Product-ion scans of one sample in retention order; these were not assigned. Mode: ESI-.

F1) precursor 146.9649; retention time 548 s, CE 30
strong (>30%): 73.0457 92.4088 101.8633 104.9983

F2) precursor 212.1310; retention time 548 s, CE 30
strong (>30%): 141.0004 146.0965 148.1122
medium (5-30%): 92.0493 136.0426 156.0116

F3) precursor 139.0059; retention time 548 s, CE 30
strong (>30%): 96.9589 139.0060
weak (<5%): 90.2556 100.3949 107.6239 118.1925

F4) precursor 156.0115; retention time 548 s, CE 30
strong (>30%): 92.0493 156.0115
weak (<5%): 78.9720 79.9797 88.0028 109.0776 141.9124

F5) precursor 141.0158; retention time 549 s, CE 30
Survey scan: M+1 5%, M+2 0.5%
strong (>30%): 109.6695 117.0797 138.0720 141.0184

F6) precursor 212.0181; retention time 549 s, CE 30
strong (>30%): 146.0965 148.1122
medium (5-30%): 92.0493 134.0270 136.0427 141.0005 156.0114

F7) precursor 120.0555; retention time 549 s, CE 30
strong (>30%): 120.0554
medium (5-30%): 89.7029

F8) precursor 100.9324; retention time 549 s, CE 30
strong (>30%): 99.9246 100.9324
weak (<5%): 100.9527

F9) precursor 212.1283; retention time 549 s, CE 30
strong (>30%): 146.0965 148.1122
medium (5-30%): 92.0493 136.0427 141.0004 156.0116

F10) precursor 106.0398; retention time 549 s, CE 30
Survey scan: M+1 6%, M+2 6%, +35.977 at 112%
strong (>30%): 106.0398
weak (<5%): 88.8803 101.0585

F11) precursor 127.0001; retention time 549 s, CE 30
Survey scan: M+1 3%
strong (>30%): 74.0975 89.0230 89.9448 89.9891 90.9507 91.0996 100.1101 102.1403 106.1020 114.0713 114.8518

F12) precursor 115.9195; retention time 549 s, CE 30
strong (>30%): 115.9195
medium (5-30%): 89.0132 99.9246
weak (<5%): 101.9516

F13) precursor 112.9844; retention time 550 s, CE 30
strong (>30%): 84.9893 108.4469

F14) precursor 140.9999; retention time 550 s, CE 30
strong (>30%): 81.6802 95.3242 104.6688

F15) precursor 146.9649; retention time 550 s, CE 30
strong (>30%): 73.7946 74.2416 75.8151 95.1131 112.4944 112.6551 127.3700

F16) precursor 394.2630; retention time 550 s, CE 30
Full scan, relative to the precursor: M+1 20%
strong (>30%): 216.9754
medium (5-30%): 83.0428 206.0803 247.9675

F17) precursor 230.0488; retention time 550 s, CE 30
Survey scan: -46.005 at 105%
strong (>30%): 184.0415 218.5293
medium (5-30%): 92.4522 108.4773 123.5134 140.0958 145.0517 168.5262 168.7482

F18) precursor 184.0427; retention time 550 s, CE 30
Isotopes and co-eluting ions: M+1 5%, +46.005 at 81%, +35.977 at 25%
strong (>30%): 184.0428
medium (5-30%): 76.9689 166.0321
weak (<5%): 94.9793 104.1325 106.1460 157.0512 174.8676 182.0271

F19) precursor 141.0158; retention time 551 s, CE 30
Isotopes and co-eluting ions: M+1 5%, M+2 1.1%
strong (>30%): 73.3410 123.5185

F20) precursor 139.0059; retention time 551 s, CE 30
strong (>30%): 96.9589 139.0056
weak (<5%): 108.5565

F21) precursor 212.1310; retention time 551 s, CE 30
strong (>30%): 141.0005 146.0965 148.1121
medium (5-30%): 92.0493 136.0427 156.0113

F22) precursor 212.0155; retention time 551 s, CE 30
strong (>30%): 92.0494 141.0004 146.0966 148.1122
medium (5-30%): 134.0269 136.0426 156.0114 212.0129

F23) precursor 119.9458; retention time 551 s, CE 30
strong (>30%): 81.5463 93.4837 101.8752 103.3296 115.6537

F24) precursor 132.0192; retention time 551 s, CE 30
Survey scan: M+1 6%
strong (>30%): 74.6763 77.0133 81.5707 91.0287 125.2690

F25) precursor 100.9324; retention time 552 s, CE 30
strong (>30%): 99.9246 100.9324
weak (<5%): 99.9448

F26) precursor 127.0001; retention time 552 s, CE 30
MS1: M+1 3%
strong (>30%): 121.5958

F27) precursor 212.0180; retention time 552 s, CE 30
strong (>30%): 141.0003 146.0964 148.1122
medium (5-30%): 92.0494 136.0426 156.0115

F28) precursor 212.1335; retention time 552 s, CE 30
strong (>30%): 146.0965 148.1121
medium (5-30%): 92.0493 136.0428 141.0004 156.0115

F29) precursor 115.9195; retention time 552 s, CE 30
strong (>30%): 115.9195
medium (5-30%): 76.9419 89.0132 99.9245
weak (<5%): 95.1170

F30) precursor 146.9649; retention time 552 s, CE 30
strong (>30%): 70.9436 144.9671

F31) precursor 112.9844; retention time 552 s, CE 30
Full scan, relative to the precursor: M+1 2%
strong (>30%): 72.4724 87.2135 97.5029 100.8774

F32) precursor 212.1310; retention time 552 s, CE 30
strong (>30%): 146.0964 148.1122
medium (5-30%): 92.0493 136.0429 141.0006 156.0116

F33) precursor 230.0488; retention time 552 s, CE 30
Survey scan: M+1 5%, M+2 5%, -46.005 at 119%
strong (>30%): 213.9675 213.9926
medium (5-30%): 70.8961 100.1012 209.0220

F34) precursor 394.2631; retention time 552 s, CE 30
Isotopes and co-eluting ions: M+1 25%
strong (>30%): 78.9145 116.7403 128.0909 220.2352

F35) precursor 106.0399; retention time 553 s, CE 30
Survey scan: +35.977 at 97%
strong (>30%): 106.0399
weak (<5%): 74.0034

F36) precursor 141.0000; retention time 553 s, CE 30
strong (>30%): 94.4361

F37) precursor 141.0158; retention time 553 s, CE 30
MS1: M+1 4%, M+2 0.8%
strong (>30%): 118.0104 124.0942 131.9068 132.1232

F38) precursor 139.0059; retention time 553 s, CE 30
strong (>30%): 96.9588 139.0059
medium (5-30%): 125.9439
weak (<5%): 71.9623

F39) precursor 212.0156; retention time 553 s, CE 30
strong (>30%): 92.0493 146.0965 148.1121
medium (5-30%): 136.0427 141.0004 156.0116

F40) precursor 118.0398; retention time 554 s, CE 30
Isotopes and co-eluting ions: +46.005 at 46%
strong (>30%): 91.0288 118.0399
medium (5-30%): 100.9249

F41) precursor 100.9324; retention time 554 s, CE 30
strong (>30%): 99.9246 100.9324

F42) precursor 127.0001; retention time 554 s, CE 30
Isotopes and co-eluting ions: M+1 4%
strong (>30%): 88.5367

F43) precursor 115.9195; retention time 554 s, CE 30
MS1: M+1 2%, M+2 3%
strong (>30%): 115.9195
medium (5-30%): 89.0130 99.9244

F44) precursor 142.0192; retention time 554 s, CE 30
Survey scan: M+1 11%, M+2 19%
strong (>30%): 83.3721 116.2777 135.8154

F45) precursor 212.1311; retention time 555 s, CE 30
strong (>30%): 92.0493 141.0003 146.0965 148.1121
medium (5-30%): 134.0268 136.0425 156.0114

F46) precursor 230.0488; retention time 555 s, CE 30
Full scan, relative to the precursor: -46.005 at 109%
strong (>30%): 74.9364 77.8862 184.0437 220.7178

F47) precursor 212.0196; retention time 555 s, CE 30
strong (>30%): 141.0004 146.0965 148.1122
medium (5-30%): 92.0493 136.0426 156.0117

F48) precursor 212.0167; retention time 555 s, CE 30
strong (>30%): 141.0006 146.0966 148.1122
medium (5-30%): 92.0494 134.0272 136.0429 156.0114

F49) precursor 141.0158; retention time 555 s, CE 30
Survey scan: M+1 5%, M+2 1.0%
strong (>30%): 141.0191
medium (5-30%): 114.0082 122.0363

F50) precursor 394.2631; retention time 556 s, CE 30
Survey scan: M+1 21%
strong (>30%): 218.4465
medium (5-30%): 133.9108 265.0066

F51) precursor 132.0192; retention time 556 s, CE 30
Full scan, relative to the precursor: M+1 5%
strong (>30%): 75.1835 77.0132 91.0288 109.2293

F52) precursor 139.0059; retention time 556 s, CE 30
strong (>30%): 96.9589 139.0063
weak (<5%): 84.8614 92.1046 97.3198

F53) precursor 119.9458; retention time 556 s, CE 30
strong (>30%): 102.4279

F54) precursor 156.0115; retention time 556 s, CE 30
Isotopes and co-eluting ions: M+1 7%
strong (>30%): 92.0493 156.0115
weak (<5%): 78.9717 79.9799 88.0025 129.0448

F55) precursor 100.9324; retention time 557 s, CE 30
strong (>30%): 100.9324
weak (<5%): 90.9900

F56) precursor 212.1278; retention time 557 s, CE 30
strong (>30%): 146.0965 148.1122
medium (5-30%): 92.0493 134.0273 136.0428 141.0004 156.0114

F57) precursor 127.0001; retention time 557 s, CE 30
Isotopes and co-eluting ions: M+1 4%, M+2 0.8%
strong (>30%): 83.7215

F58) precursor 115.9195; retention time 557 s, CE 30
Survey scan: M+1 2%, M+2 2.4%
strong (>30%): 115.9196
medium (5-30%): 89.0132 99.9246

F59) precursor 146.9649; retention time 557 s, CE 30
strong (>30%): 121.4565 123.3402

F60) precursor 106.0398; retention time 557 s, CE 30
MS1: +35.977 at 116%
strong (>30%): 106.0398

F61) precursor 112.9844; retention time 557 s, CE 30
strong (>30%): 77.1571 108.9830 110.0216

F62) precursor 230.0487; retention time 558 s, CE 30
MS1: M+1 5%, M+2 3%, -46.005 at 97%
strong (>30%): 143.5128 162.1932 184.0428 218.5187

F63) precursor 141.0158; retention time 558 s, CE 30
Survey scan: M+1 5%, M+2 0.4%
strong (>30%): 76.9326 79.8946 80.0524 83.1182 88.0541 104.0161 104.9512 110.1001 114.8964 115.9048 123.0355 125.8684 127.1461 132.0889

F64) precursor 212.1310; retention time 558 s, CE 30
strong (>30%): 92.0493 141.0005 146.0966 148.1122
medium (5-30%): 136.0426 156.0115 212.1341

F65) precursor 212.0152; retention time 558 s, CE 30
strong (>30%): 146.0965 148.1122
medium (5-30%): 92.0493 136.0426 141.0005 156.0115

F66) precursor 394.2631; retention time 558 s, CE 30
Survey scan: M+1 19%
strong (>30%): 218.0772 292.5970
medium (5-30%): 90.1493 124.2291 157.2554 180.5921 356.1157

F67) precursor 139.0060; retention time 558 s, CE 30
strong (>30%): 96.9589 139.0056
medium (5-30%): 91.3364 92.7267
weak (<5%): 76.0495 107.4291 115.4697

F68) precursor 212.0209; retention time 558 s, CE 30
strong (>30%): 92.0494 141.0005 146.0965 148.1122
medium (5-30%): 136.0426 156.0114

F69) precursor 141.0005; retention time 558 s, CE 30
strong (>30%): 79.6363 84.3496 84.8966 103.3610 123.4574

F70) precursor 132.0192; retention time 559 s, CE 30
strong (>30%): 77.0130 81.1030 91.0289

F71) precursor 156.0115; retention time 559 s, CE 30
strong (>30%): 92.0493 156.0116
weak (<5%): 78.9721 79.9797 82.9239 129.0448

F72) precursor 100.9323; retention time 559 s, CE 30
strong (>30%): 99.9246 100.9323
weak (<5%): 100.9524

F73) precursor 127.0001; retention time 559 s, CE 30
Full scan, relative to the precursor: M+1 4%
strong (>30%): 81.0512 86.9116 87.0796 98.1375 106.8890 114.9397 120.1494

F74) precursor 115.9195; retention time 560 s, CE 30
strong (>30%): 99.9248 115.9196
medium (5-30%): 89.0136

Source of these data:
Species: Homo sapiens
Instrument: Thermo Q Exactive HF hybrid Orbitrap
Method: reversed phase C18, negative mode
Genotype: HADHA mutant
Mass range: lowmz
Treatment: fatty acid supplementation
Time: 6 days
Material: iPSC-derived cardiomyocytes
Title: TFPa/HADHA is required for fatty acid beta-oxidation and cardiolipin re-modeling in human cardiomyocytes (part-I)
